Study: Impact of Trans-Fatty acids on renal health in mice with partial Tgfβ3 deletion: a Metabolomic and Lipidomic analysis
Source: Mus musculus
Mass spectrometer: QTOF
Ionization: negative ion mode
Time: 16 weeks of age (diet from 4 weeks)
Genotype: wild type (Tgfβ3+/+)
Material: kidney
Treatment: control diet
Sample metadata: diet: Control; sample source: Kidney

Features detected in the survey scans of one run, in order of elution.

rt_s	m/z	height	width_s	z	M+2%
967	94.918	1.0e3	32	-	-
968	831.950	1.2e3	286	-	-
969	966.102	2.2e3	11	-	-
969	818.586	2.0e3	36	1	-
971	853.643	2.6e3	26	-	-
971	1028.056	2.2e3	13	2	-
972	725.480	1.2e3	19	-	-
973	739.496	1.7e3	15	1	-
973	786.369	1.5e3	16	-	-
973	128.933	9.5e2	13	-	-
974	768.447	1.9e3	17	1	-
974	1042.670	1.5e3	15	1	-
974	871.575	1.2e3	13	-	-
974	751.475	9.6e2	14	-	-
975	796.398	2.0e3	16	1	53
975	807.428	9.9e2	11	-	-
975	149.907	9.9e2	52	-	-
976	966.098	2.3e3	9	-	-
976	224.965	2.2e3	105	-	-
976	758.418	2.1e3	17	1	47
976	904.563	1.4e3	6	-	-
976	762.533	9.3e2	52	-	-
976	766.367	8.8e2	13	-	-
977	777.473	1.7e3	16	1	-
977	168.989	1.1e3	10	-	-
978	352.857	1.5e3	35	-	-
979	270.971	1.8e3	116	-	-
979	252.997	1.2e3	121	-	-
979	788.368	1.1e3	18	-	-
979	521.992	1.0e3	31	-	-
979	1152.762	1.0e3	8	-	-
979	225.916	9.8e2	21	-	-
980	145.897	1.0e3	153	-	-
980	888.674	9.9e2	9	-	-
981	826.640	1.3e3	11	1	-
982	860.577	1.6e3	13	-	-
982	904.504	1.4e3	19	-	-
982	842.670	1.0e3	10	-	-
982	150.962	9.5e2	44	-	-
982	311.962	8.8e2	38	-	-
983	886.548	1.5e3	10	-	-
983	987.457	1.3e3	13	-	-
983	963.142	1.2e3	131	-	-
983	1088.922	9.5e2	188	-	-
984	920.472	3.0e3	15	1	37
984	919.467	2.5e3	16	-	-
984	913.577	1.5e3	21	-	-
984	972.492	1.3e3	17	-	-
984	1032.717	1.1e3	11	-	-
985	988.460	1.5e3	14	1	55
985	905.500	1.0e3	20	-	-
985	1046.492	9.8e2	19	-	-
985	1056.447	9.2e2	14	-	-
986	978.507	2.1e3	18	1	38
986	871.611	1.7e3	20	1	-
986	904.571	1.3e3	24	-	-
986	596.010	1.1e3	28	-	-
987	860.541	1.9e3	10	-	-
987	756.553	1.0e3	10	-	-
988	98.939	1.3e3	336	-	-
988	890.593	1.1e3	33	-	-
988	1002.707	9.7e2	10	-	-
988	926.574	9.1e2	34	-	-
989	738.559	1.5e3	27	-	-
989	181.926	1.4e3	381	-	-
990	846.666	2.4e3	13	1	-
990	243.890	1.3e3	166	-	-
990	859.592	1.2e3	50	-	-
990	888.122	9.2e2	112	-	-
990	137.899	9.0e2	24	-	-
991	874.579	2.1e3	27	-	-
991	948.590	1.4e3	60	1	-
991	848.536	1.2e3	28	-	-
991	912.527	9.8e2	24	-	-
991	928.527	9.5e2	16	-	-
991	97.932	9.0e2	36	-	-
992	256.935	1.0e3	40	-	-
993	164.895	1.1e3	58	-	-
993	872.562	8.9e2	10	-	-
994	896.473	3.1e3	17	-	-
994	964.461	1.7e3	18	1	56
994	852.656	1.5e3	13	-	-
994	881.502	1.2e3	15	-	-
994	937.476	9.1e2	12	1	-
995	895.469	3.1e3	15	-	-
995	954.506	2.0e3	20	-	-
995	889.576	1.0e3	26	-	-
995	906.623	8.8e2	11	-	-
996	887.535	2.3e3	13	1	-
996	963.459	1.5e3	19	-	-
996	695.547	1.3e3	30	-	-
996	948.493	1.2e3	18	-	-
996	201.896	1.1e3	41	-	-
996	932.516	1.1e3	13	-	-
996	1000.509	9.3e2	19	1	-
996	131.951	8.8e2	7	-	-
997	737.557	3.1e3	27	-	-
997	880.507	2.0e3	14	-	-
997	1037.157	1.5e3	193	-	-
998	820.542	2.3e3	26	-	-
998	897.476	1.7e3	17	1	-
998	990.709	1.4e3	16	-	-
998	1022.492	1.0e3	16	-	-
999	955.510	1.4e3	20	1	-
999	381.233	1.2e3	119	-	-
999	747.561	1.0e3	44	-	-
999	1032.450	1.0e3	17	-	-
999	781.953	9.2e2	41	-	-
1000	738.369	1.6e3	16	-	-
1000	740.367	1.2e3	17	-	-
1000	754.557	1.1e3	22	-	-
1000	925.595	9.5e2	34	-	-
1000	581.966	9.1e2	20	-	-
1001	311.962	9.1e2	18	-	-
1003	728.554	1.8e3	30	-	-
1004	748.398	2.0e3	17	1	64
1004	729.473	1.6e3	18	1	-
1004	703.474	9.9e2	14	-	-
1004	774.406	9.5e2	12	-	-
1004	340.984	9.3e2	5	-	-
1005	844.649	2.3e3	14	1	-
1005	798.646	1.2e3	12	-	-
1005	74.991	1.2e3	9	-	-
1005	822.414	1.0e3	19	-	-
1005	778.356	9.2e2	15	-	-
1006	765.512	2.0e3	15	-	-
1007	904.615	2.5e3	19	-	-
1007	872.681	1.4e3	13	1	-
1007	786.430	1.1e3	18	-	-
1007	785.437	1.1e3	14	-	-
1007	860.579	1.0e3	18	-	-
1008	780.492	2.7e3	15	1	-
1008	353.202	2.4e3	1094	-	-
1008	688.588	2.3e3	14	1	-
1008	800.558	2.3e3	17	1	-
1008	986.714	1.4e3	14	1	-
1008	875.585	1.1e3	29	-	-
1008	887.557	1.1e3	21	-	-
1008	906.612	1.1e3	31	-	-
1009	794.463	2.1e3	14	1	-
1009	751.494	1.1e3	15	-	-
1010	789.388	2.6e3	20	-	-
1010	784.433	2.3e3	18	-	-
1010	869.611	9.8e2	22	-	-
1011	1017.727	1.1e3	14	-	-
1011	61.989	9.3e2	17	-	-
1012	876.676	2.3e3	14	1	-
1012	717.441	8.9e2	13	-	-
1013	844.605	1.3e3	30	-	-
1013	814.550	1.1e3	47	-	-
1014	874.600	2.8e3	15	1	28
1014	737.492	1.0e3	8	-	-
1015	868.607	1.6e3	30	-	-
1015	949.164	9.3e2	108	-	-
1016	199.900	2.1e3	335	-	-
1016	968.101	1.9e3	117	-	-
1017	824.546	1.3e3	61	-	-
1017	930.586	1.1e3	19	-	-
1017	131.951	1.0e3	25	-	-
1018	892.085	1.2e3	116	-	-
1018	948.162	9.9e2	120	-	-
1018	198.892	9.4e2	15	-	-
1019	681.058	1.6e3	111	-	-
1020	117.931	1.1e3	113	-	-
1020	1024.659	1.0e3	18	1	-
1020	340.984	1.0e3	15	-	-
1020	430.007	8.9e2	22	-	-
1021	301.932	1.3e3	83	-	-
1021	771.571	1.2e3	27	-	-
1021	1029.122	1.1e3	60	-	-
1021	894.082	1.1e3	116	1	-
1021	129.867	1.0e3	73	-	-
1021	123.878	9.1e2	8	-	-
1021	970.100	8.8e2	68	-	-
1022	1051.151	2.9e3	194	-	-
1022	966.098	2.6e3	38	-	-
1022	680.057	2.3e3	127	-	-
1022	176.950	1.4e3	105	-	-
1022	670.029	1.3e3	60	-	-
1022	180.917	1.1e3	49	-	-
1022	104.929	8.8e2	27	-	-
1023	1027.126	1.4e3	92	-	-
1023	413.002	1.2e3	319	-	-
1023	608.038	1.1e3	111	-	-
1023	311.962	1.0e3	37	-	-
1024	770.569	2.5e3	25	-	-
1024	682.056	1.1e3	124	-	-
1025	866.620	1.8e3	43	-	-
1025	449.972	1.0e3	54	-	-
1025	233.861	9.3e2	38	-	-
1025	672.027	8.8e2	23	-	-
1026	355.029	3.2e3	91	-	-
1026	375.951	2.4e3	57	-	-
1026	702.544	2.2e3	21	1	-
1026	374.955	1.5e3	59	-	-
1026	755.077	1.4e3	306	-	-
1026	255.010	1.4e3	57	-	-
1026	898.632	1.3e3	26	-	-
1026	969.101	1.3e3	113	-	-
1026	825.549	8.8e2	24	-	-
1027	790.547	2.6e3	11	-	-
1027	607.039	1.5e3	119	-	-
1027	1026.127	1.4e3	90	-	-
1027	932.597	1.4e3	28	-	-
1027	1199.807	9.4e2	8	-	-
1028	772.582	1.1e3	32	-	-
1028	96.939	1.0e3	7	-	-
1028	149.907	8.9e2	14	-	-
1029	840.608	2.0e3	65	-	-
1029	968.579	1.5e3	39	1	-
1029	329.029	1.5e3	61	-	-
1029	818.568	1.0e3	9	2	-
1030	897.631	2.5e3	26	-	-
1030	967.103	1.9e3	113	-	-
1030	1198.804	1.5e3	10	-	-
1030	225.916	1.0e3	124	-	-
1031	1054.148	1.1e3	199	-	-
1031	1024.172	1.0e3	181	-	-
1032	901.596	2.3e3	35	1	-
1032	1085.716	1.1e3	12	-	-
1032	114.949	1.1e3	19	-	-
1032	291.884	9.2e2	9	-	-
1032	1069.635	8.9e2	13	-	-
1033	294.182	9.2e2	50	-	-
1033	727.495	9.2e2	15	-	-
1034	685.563	1.5e3	24	1	-
1034	741.510	1.2e3	13	-	-
1034	1036.567	8.8e2	13	-	-
1035	1084.711	2.1e3	11	-	-
1035	527.447	1.3e3	20	-	-
1036	784.443	3.1e3	14	1	-
1036	729.490	2.8e3	15	1	-
1036	1036.156	1.7e3	164	-	-
1036	816.609	1.1e3	41	-	-
1036	137.899	9.4e2	87	-	-
1037	904.617	2.9e3	18	1	40
1037	760.434	2.0e3	14	1	42
1037	57.951	9.1e2	25	-	-
1037	860.683	8.9e2	14	-	-
1038	770.465	1.8e3	12	-	-
1038	1022.177	1.4e3	116	-	-
1038	744.048	1.3e3	86	-	-
1038	94.918	1.0e3	66	-	-
1039	299.027	1.2e3	145	-	-
1040	236.950	9.8e2	26	-	-
1041	817.642	2.6e3	33	-	-
1041	844.549	1.0e3	16	-	-
1041	723.577	8.9e2	18	-	-
1042	606.039	3.0e3	120	-	-
1042	841.616	1.2e3	55	-	-
1043	256.935	1.3e3	51	-	-
1043	356.030	8.9e2	47	-	-
1044	114.949	9.2e2	12	-	-
1046	960.604	1.9e3	18	1	-
1046	1038.152	1.4e3	116	-	-
1047	166.866	1.3e3	215	-	-
1047	991.633	1.2e3	41	-	-
1048	854.670	2.8e3	10	-	-
1048	847.653	1.4e3	30	1	-
1048	166.995	9.2e2	15	-	-
1049	818.644	1.4e3	31	-	-
1050	858.664	2.8e3	22	1	-
1050	534.020	1.3e3	116	-	-
1050	321.212	9.3e2	19	-	-
1050	376.949	8.9e2	17	-	-
1051	790.549	2.1e3	15	-	-
1051	1043.120	1.4e3	189	1	-
1051	746.045	8.9e2	53	-	-
1052	924.649	2.0e3	34	-	-
1052	1028.122	1.5e3	105	-	-
1052	460.001	1.4e3	59	-	-
1052	952.110	1.1e3	63	-	-
1053	447.976	2.3e3	65	-	-
1053	818.067	1.1e3	114	-	-
1054	839.568	2.6e3	67	-	-
1054	753.477	1.8e3	12	1	-
1054	180.899	1.2e3	69	-	-
1054	1023.179	1.2e3	217	-	-
1054	654.561	1.2e3	15	1	-
1054	393.172	1.0e3	84	-	-
1054	340.985	9.4e2	37	-	-
1054	748.523	9.1e2	17	-	-
1055	521.992	1.4e3	58	-	-
1055	796.554	1.1e3	22	-	-
1055	144.992	8.8e2	11	-	-
1057	890.691	3.0e3	12	1	-
1057	925.651	9.0e2	32	-	-
1057	406.861	8.9e2	35	-	-
1058	684.614	2.3e3	13	1	-
1058	170.870	9.2e2	11	-	-
1060	858.622	3.2e3	59	-	-
1060	803.505	2.2e3	10	1	-
1060	844.479	2.1e3	10	1	-
1060	713.537	2.0e3	10	1	-
1060	815.529	1.1e3	9	-	-
1060	1035.740	1.1e3	6	-	-
1060	121.029	1.0e3	43	-	-
1060	850.952	9.0e2	64	-	-
1061	703.508	1.1e3	6	-	-
1061	836.450	9.5e2	8	-	-
1062	876.689	2.1e3	41	-	-
1062	737.593	1.1e3	30	-	-
1062	730.570	1.0e3	24	-	-
1062	957.613	8.9e2	15	-	-
1065	786.448	1.4e3	20	1	-
1065	1180.792	1.2e3	12	1	-
1066	755.505	2.4e3	15	1	-
1067	772.539	1.5e3	16	1	-
1067	796.477	1.5e3	19	1	-
1067	956.609	1.3e3	17	-	-
1067	644.598	1.3e3	12	-	-
1068	790.532	2.7e3	11	-	-
1068	707.594	2.6e3	13	1	-
1068	758.592	1.5e3	12	1	-
1068	128.933	1.2e3	13	-	-
1068	772.459	1.1e3	17	-	-
1068	787.528	9.4e2	18	-	-
1069	838.480	1.1e3	15	-	-
1070	680.575	2.9e3	12	1	46
1070	689.536	2.4e3	14	1	-
1070	806.370	1.1e3	22	1	-
1070	789.422	1.1e3	9	-	-
1070	373.045	9.0e2	28	-	-
1071	679.507	2.0e3	12	1	49
1071	743.456	1.7e3	14	1	-
1071	753.507	1.4e3	15	1	-
1071	848.510	1.1e3	11	-	-
1071	294.182	1.1e3	168	-	-
1071	225.006	9.8e2	25	-	-
1071	74.991	9.7e2	10	-	-
1072	777.512	2.1e3	13	-	-
1072	832.460	8.8e2	12	-	-
1073	822.434	1.0e3	17	-	-
1073	822.481	9.6e2	11	-	-
1073	900.949	9.3e2	75	-	-
1074	876.623	2.6e3	16	-	-
1074	804.372	1.3e3	18	-	-
1074	188.948	9.8e2	7	-	-
1075	710.631	2.6e3	11	1	-
1075	828.437	8.9e2	12	-	-
1076	882.618	2.4e3	127	-	-
1076	86.954	9.0e2	10	-	-
1077	859.626	1.8e3	54	1	-
1077	877.627	1.4e3	19	-	-
1079	1070.701	1.3e3	16	1	-
1079	911.648	9.7e2	22	-	-
1080	1052.149	2.8e3	164	1	-
1080	1041.124	1.8e3	183	-	-
1080	892.086	1.1e3	157	-	-
1082	754.575	1.4e3	30	1	-
1082	68.996	1.2e3	87	-	-
1083	792.610	1.7e3	41	1	-
1083	772.584	1.1e3	23	-	-
1083	166.994	1.0e3	14	-	-
1086	256.935	1.3e3	50	-	-
1086	201.896	1.1e3	91	-	-
1087	883.625	1.6e3	74	1	-
1087	780.584	1.5e3	54	-	-
1087	281.985	1.4e3	36	-	-
1087	250.145	1.0e3	18	-	-
1088	967.633	2.4e3	31	1	-
1088	901.655	1.2e3	55	-	-
1089	863.684	1.3e3	26	-	-
1089	255.942	1.0e3	41	-	-
1090	1040.125	1.9e3	196	-	-
1090	330.952	1.3e3	7	-	-
1090	962.608	1.0e3	30	-	-
1090	356.030	1.0e3	64	-	-
1091	779.575	3.0e3	42	-	-
1091	976.587	1.4e3	28	1	52
1091	1035.621	1.2e3	27	-	-
1092	1042.121	2.3e3	176	-	-
1092	771.638	1.2e3	37	1	-
1092	826.679	1.1e3	9	-	-
1094	872.683	1.8e3	12	1	-
1094	90.998	1.3e3	15	-	-
1094	1028.124	1.2e3	196	-	-
1094	57.951	1.1e3	47	-	-
1095	894.083	9.5e2	108	-	-
1096	766.400	1.3e3	13	1	79
1096	128.933	8.9e2	28	-	-
1096	786.457	8.8e2	11	-	-
1097	776.429	1.8e3	13	1	44
1097	176.951	1.4e3	101	-	-
1098	974.620	2.0e3	19	1	-
1098	310.177	9.0e2	9	-	-
1099	777.522	1.1e3	15	-	-
1101	817.419	1.6e3	17	-	-
1102	836.472	2.1e3	16	1	-
1102	812.465	1.3e3	14	-	-
1103	818.414	2.5e3	13	1	-
1103	807.520	2.3e3	14	1	-
1103	909.641	2.2e3	27	1	-
1103	394.975	8.9e2	36	-	-
1104	816.415	3.0e3	15	-	-
1104	781.522	1.5e3	13	1	-
1104	822.493	1.1e3	12	-	-
1104	698.630	1.0e3	12	-	-
1105	255.010	1.4e3	234	-	-
1105	767.534	1.0e3	13	-	-
